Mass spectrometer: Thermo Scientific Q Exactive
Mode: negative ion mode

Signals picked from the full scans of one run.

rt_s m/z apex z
151 92.928 1.5e6 -
151 94.925 1.1e6 -
151 164.839 7.1e5 -
154 155.911 1.5e6 1
171 330.481 4.3e5 -
172 140.976 3.4e6 -
172 144.970 1.1e6 -
172 329.483 5.3e5 -
172 125.946 5.2e5 -
172 301.983 4.9e5 -
172 328.484 4.8e5 -
172 462.989 4.2e5 1
172 356.983 3.7e5 -
172 108.920 3.4e5 -
173 70.946 4.0e6 -
173 142.973 3.3e6 -
173 72.943 3.2e6 -
173 195.976 3.1e6 -
173 193.979 2.4e6 -
173 87.973 1.6e6 -
173 197.973 1.5e6 -
173 89.970 1.2e6 -
173 123.949 5.3e5 -
173 248.979 4.8e5 -
173 303.980 4.2e5 -
173 199.970 3.4e5 -
173 354.986 3.4e5 -
173 355.984 3.3e5 -
173 106.923 3.3e5 -
173 246.982 3.1e5 -
173 250.976 3.0e5 -
173 74.940 6.2e5 -
174 94.991 3.1e5 -
177 128.035 9.1e5 1
180 116.973 3.8e5 -
183 155.911 1.2e6 1
186 94.965 3.6e5 -
186 164.839 7.5e5 -
186 162.842 7.1e5 -
187 182.930 8.8e6 1
187 134.895 4.7e6 -
187 136.892 1.6e6 -
187 186.924 4.1e5 -
188 96.970 5.5e6 1
188 119.947 9.2e5 -
188 201.802 7.0e5 -
188 155.866 6.9e5 -
188 135.895 5.6e5 -
188 209.949 4.0e7 1
188 160.842 1.7e6 1
188 153.868 1.1e6 -
188 164.836 5.7e5 -
188 210.946 3.9e5 -
188 174.839 2.9e5 -
189 197.808 6.9e6 1
190 195.811 5.4e6 -
190 118.005 1.0e6 -
190 116.072 3.5e5 -
190 121.944 3.3e5 -
190 193.815 3.3e5 -
192 189.861 5.5e5 -
192 191.858 3.0e5 -
194 217.003 8.0e5 -
195 112.986 1.2e6 -
195 216.880 6.1e5 -
196 187.861 5.8e5 -
196 189.858 3.8e5 -
198 126.905 3.6e5 -
202 141.017 1.2e7 -
203 119.017 4.1e5 -
203 179.038 4.0e5 -
205 142.020 5.5e5 -
211 126.905 3.4e5 -
212 201.025 4.8e5 -
218 119.017 4.4e5 -
228 146.966 6.4e6 -
229 179.038 4.1e5 -
239 245.894 1.0e6 -
240 243.899 2.8e6 -
245 99.006 5.0e5 -
245 181.009 2.9e5 -
249 235.953 3.6e5 -
249 94.981 1.4e6 -
249 116.929 3.9e5 -
253 115.004 7.9e5 1
253 82.030 4.9e5 -
257 85.999 6.5e6 1
258 155.002 3.0e6 -
265 179.038 6.0e5 -
267 119.947 3.6e5 -
269 283.264 1.5e6 -
269 138.020 3.6e5 -
271 179.038 5.9e5 -
271 101.061 2.9e5 -
275 115.076 3.0e5 -
277 255.233 2.5e6 -
279 73.029 8.5e5 1
283 243.899 3.2e6 -
283 245.894 1.2e6 -
289 241.156 4.0e5 -
